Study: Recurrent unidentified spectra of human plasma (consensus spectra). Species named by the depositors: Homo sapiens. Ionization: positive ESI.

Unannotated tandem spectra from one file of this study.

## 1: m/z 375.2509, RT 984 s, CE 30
strong (>30%): 375.250
medium (5-30%): 135.002
weak (<5%): 180.027 80.947 72.080 296.050 132.986 217.929 135.116 203.902

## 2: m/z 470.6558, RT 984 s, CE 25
strong (>30%): 470.655 421.121
medium (5-30%): 462.151 413.142 447.652 453.209 427.245 448.154 72.081 462.652

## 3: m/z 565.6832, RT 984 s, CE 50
strong (>30%): 120.081 72.081
medium (5-30%): 84.044 70.029 102.055 166.086 121.084 141.066 88.039
weak (<5%): 237.019

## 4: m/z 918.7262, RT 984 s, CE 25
strong (>30%): 918.724
medium (5-30%): 865.195 865.446 914.466 865.698 351.177 914.723 186.123 913.966 865.949

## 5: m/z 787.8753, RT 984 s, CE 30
strong (>30%): 184.074 231.098 102.055 217.082 201.087 120.066 86.097 197.129 397.209 645.309

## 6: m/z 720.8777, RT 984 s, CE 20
strong (>30%): 720.878
medium (5-30%): 577.274 263.137 577.775
weak (<5%): 527.740 578.277 528.241 716.376 70.062 717.628

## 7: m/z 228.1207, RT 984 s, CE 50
strong (>30%): 56.965 130.065 55.935 84.960 90.948 131.073 113.964
medium (5-30%): 118.967 72.937 158.928

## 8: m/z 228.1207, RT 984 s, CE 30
strong (>30%): 228.121 163.940
medium (5-30%): 84.960 158.928 85.028 114.972 119.975 176.938 55.935 205.018

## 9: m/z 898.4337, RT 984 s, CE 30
strong (>30%): 201.124 351.134 276.102 86.097 214.087 56.050 173.129 204.098 316.096 165.070

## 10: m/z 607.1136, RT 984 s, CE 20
strong (>30%): 607.113
medium (5-30%): 324.665
weak (<5%): 129.102 397.429 349.251 566.082 535.272 133.086 84.081 592.002

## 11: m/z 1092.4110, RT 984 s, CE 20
strong (>30%): 373.135 244.093 345.104 474.147 741.269
medium (5-30%): 498.182 355.124 226.082 352.150 603.189

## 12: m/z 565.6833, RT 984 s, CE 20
strong (>30%): 565.683 432.122
medium (5-30%): 120.081 375.109 492.149 72.080 187.071 159.076 383.155 268.129

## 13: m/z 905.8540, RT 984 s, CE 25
strong (>30%): 70.065 141.102 120.081
medium (5-30%): 201.106 86.097 187.072 261.160 169.097 229.101 233.165

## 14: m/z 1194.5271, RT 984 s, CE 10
strong (>30%): 1194.526
medium (5-30%): 906.383 777.341 489.229 706.303
weak (<5%): 749.383 602.314 907.384 97.111

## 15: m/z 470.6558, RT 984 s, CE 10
strong (>30%): 470.655
weak (<5%): 427.245 187.119 461.651 406.912 178.231

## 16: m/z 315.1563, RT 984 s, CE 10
strong (>30%): 315.156
weak (<5%): 307.174 274.951 268.911 292.927 232.928 292.961 273.955 250.901 89.060

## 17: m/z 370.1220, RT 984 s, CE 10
strong (>30%): 370.122
medium (5-30%): 369.352
weak (<5%): 370.354 369.189

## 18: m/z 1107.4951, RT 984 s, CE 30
strong (>30%): 120.081 187.071 233.165 261.160 359.119 320.124
medium (5-30%): 244.093 86.096 175.108 289.151

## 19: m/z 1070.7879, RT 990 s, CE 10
strong (>30%): 1071.038 1070.788

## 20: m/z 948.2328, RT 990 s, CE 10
strong (>30%): 948.235
weak (<5%): 272.160 201.124 880.698

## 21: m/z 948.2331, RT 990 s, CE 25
strong (>30%): 201.124 173.129
medium (5-30%): 272.161 129.103 218.150 233.129 880.695 880.946 70.066 261.124

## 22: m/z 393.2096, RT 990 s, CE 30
strong (>30%): 393.209
weak (<5%): 201.123 64.977 80.948 86.096 90.976 310.846 322.253

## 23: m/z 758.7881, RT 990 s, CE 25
strong (>30%): 201.124 173.129
medium (5-30%): 272.161 129.102 70.065 233.129 218.150 202.127 86.097 261.124

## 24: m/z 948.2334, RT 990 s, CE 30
strong (>30%): 201.124 173.129 129.103 70.066 233.129
medium (5-30%): 218.150 261.124 332.161 84.081 272.161

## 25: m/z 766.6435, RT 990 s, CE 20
strong (>30%): 766.643
medium (5-30%): 473.718 762.391 762.642 474.220
weak (<5%): 762.891 707.049 706.714 762.140 421.186

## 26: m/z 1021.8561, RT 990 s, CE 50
strong (>30%): 110.072 70.066 86.097 84.045 101.071 84.081 129.103 215.139
medium (5-30%): 102.055 197.129

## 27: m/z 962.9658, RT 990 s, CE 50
strong (>30%): 110.072 72.081 114.055 84.081 129.103 240.098
medium (5-30%): 86.061 171.077 60.045 203.067

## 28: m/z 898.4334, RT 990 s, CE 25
strong (>30%): 351.133 276.102
medium (5-30%): 295.111 204.098 201.124 334.107 498.202 56.050 382.143 316.096

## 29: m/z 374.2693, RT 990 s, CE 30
strong (>30%): 374.269
weak (<5%): 356.258 135.003 203.903 80.948 221.913 120.081 171.080 90.977 244.929

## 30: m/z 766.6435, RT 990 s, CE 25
strong (>30%): 766.643 473.718
medium (5-30%): 474.220 762.391 762.641 215.139 707.049 762.892 517.234 762.141
